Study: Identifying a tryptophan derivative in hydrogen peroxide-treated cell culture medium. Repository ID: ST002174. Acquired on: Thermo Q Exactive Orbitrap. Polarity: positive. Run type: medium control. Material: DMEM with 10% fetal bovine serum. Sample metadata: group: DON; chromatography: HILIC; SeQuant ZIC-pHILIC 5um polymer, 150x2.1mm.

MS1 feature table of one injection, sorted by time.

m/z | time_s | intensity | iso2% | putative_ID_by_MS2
709.071 | 641 | 2.9e6 | - |
338.049 | 641 | 1.3e6 | - |
553.057 | 641 | 7.8e5 | - |
707.074 | 641 | 7.0e5 | - |
446.052 | 641 | 6.5e5 | - |
170.165 | 642 | 3.3e6 | - |
179.040 | 642 | 1.7e6 | - |
552.059 | 642 | 7.5e5 | - |
362.082 | 644 | 2.4e6 | 3 |
446.158 | 644 | 8.3e5 | - |
554.056 | 644 | 7.3e5 | - |
182.190 | 644 | 5.5e5 | - |
132.077 | 646 | 1.2e8 | - |
310.125 | 646 | 1.3e7 | 1 |
318.128 | 646 | 7.4e5 | - |
133.074 | 647 | 3.0e6 | - |
132.050 | 647 | 9.8e5 | - |
120.066 | 649 | 1.1e8 | - |
102.055 | 649 | 1.7e7 | - |
74.061 | 649 | 1.0e7 | - |
332.561 | 649 | 1.1e6 | - |
170.057 | 649 | 6.5e5 | - |
125.076 | 650 | 1.4e7 | - |
107.066 | 650 | 1.9e6 | - |
78.068 | 650 | 1.1e6 | - |
120.042 | 650 | 1.0e6 | - |
284.079 | 650 | 1.0e6 | - |
130.063 | 652 | 6.2e6 | - |
90.092 | 652 | 1.7e6 | - |
120.090 | 652 | 1.3e6 | - |
132.105 | 652 | 6.3e5 | - |
158.154 | 653 | 3.5e6 | - |
149.023 | 655 | 5.6e5 | - |
198.097 | 656 | 5.2e6 | 1 |
180.086 | 656 | 9.7e5 | - |
156.111 | 656 | 8.5e5 | - |
156.040 | 656 | 8.2e5 | - |
94.062 | 658 | 1.1e7 | - |
90.055 | 658 | 8.0e6 | 2 |
91.052 | 658 | 6.1e6 | 2 |
238.091 | 658 | 1.4e6 | - |
156.076 | 659 | 8.7e7 | - | histidine, C6H9N3O2 [M+H]+
165.087 | 659 | 6.8e7 | - |
110.071 | 659 | 1.2e7 | - | C5H8N3+
118.079 | 659 | 8.4e6 | - |
164.084 | 659 | 2.8e6 | - |
164.091 | 659 | 1.0e6 | - |
157.074 | 659 | 7.3e5 | - |
203.052 | 661 | 3.2e6 | 1 |
268.102 | 663 | 1.1e6 | - |
156.041 | 663 | 8.7e5 | - |
165.049 | 663 | 6.6e5 | - |
178.058 | 664 | 8.5e5 | - |
187.069 | 664 | 6.8e5 | - |
146.092 | 666 | 4.1e6 | - |
131.073 | 667 | 1.6e6 | - |
148.105 | 668 | 5.1e6 | - |
131.019 | 668 | 3.0e6 | - |
152.093 | 670 | 1.6e7 | - |
170.055 | 670 | 1.5e7 | - |
135.066 | 670 | 7.1e6 | - |
148.040 | 670 | 5.6e6 | - |
88.058 | 670 | 1.3e6 | - |
317.120 | 670 | 9.7e5 | - |
186.029 | 670 | 8.0e5 | - |
131.075 | 670 | 7.6e5 | - |
85.028 | 670 | 7.2e5 | - |
130.023 | 670 | 6.6e5 | 22 |
131.047 | 672 | 2.6e8 | - |
85.042 | 672 | 5.3e7 | - |
147.076 | 672 | 1.1e7 | - | Glutamine, C5H10N2O3 [M+H]+
149.070 | 672 | 1.5e6 | - |
130.076 | 672 | 7.3e5 | - |
148.073 | 673 | 5.7e8 | 1 |
130.050 | 673 | 6.0e7 | - |
172.073 | 673 | 1.4e7 | - |
102.068 | 673 | 6.6e6 | - |
295.139 | 673 | 1.9e6 | - |
148.106 | 675 | 6.5e6 | - |
148.041 | 675 | 4.9e6 | - |
131.020 | 675 | 2.3e6 | - |
147.974 | 675 | 1.1e6 | - |
85.056 | 675 | 6.9e5 | - |
267.097 | 675 | 6.6e5 | - |
130.077 | 675 | 6.2e5 | - |
131.128 | 675 | 5.8e5 | - |
85.028 | 675 | 5.4e5 | - |
126.022 | 678 | 3.2e6 | - |
184.027 | 679 | 3.1e6 | - |
131.020 | 679 | 1.6e6 | - |
144.982 | 679 | 1.0e6 | - |
103.052 | 681 | 1.2e6 | - |
148.060 | 683 | 4.8e7 | 3 |
149.057 | 683 | 4.1e7 | 1 |
154.074 | 683 | 1.2e7 | - |
84.045 | 683 | 3.6e6 | - |
153.077 | 683 | 1.7e6 | - |
90.055 | 683 | 1.5e6 | - |
136.064 | 683 | 1.4e6 | - |
102.055 | 683 | 1.3e6 | - |
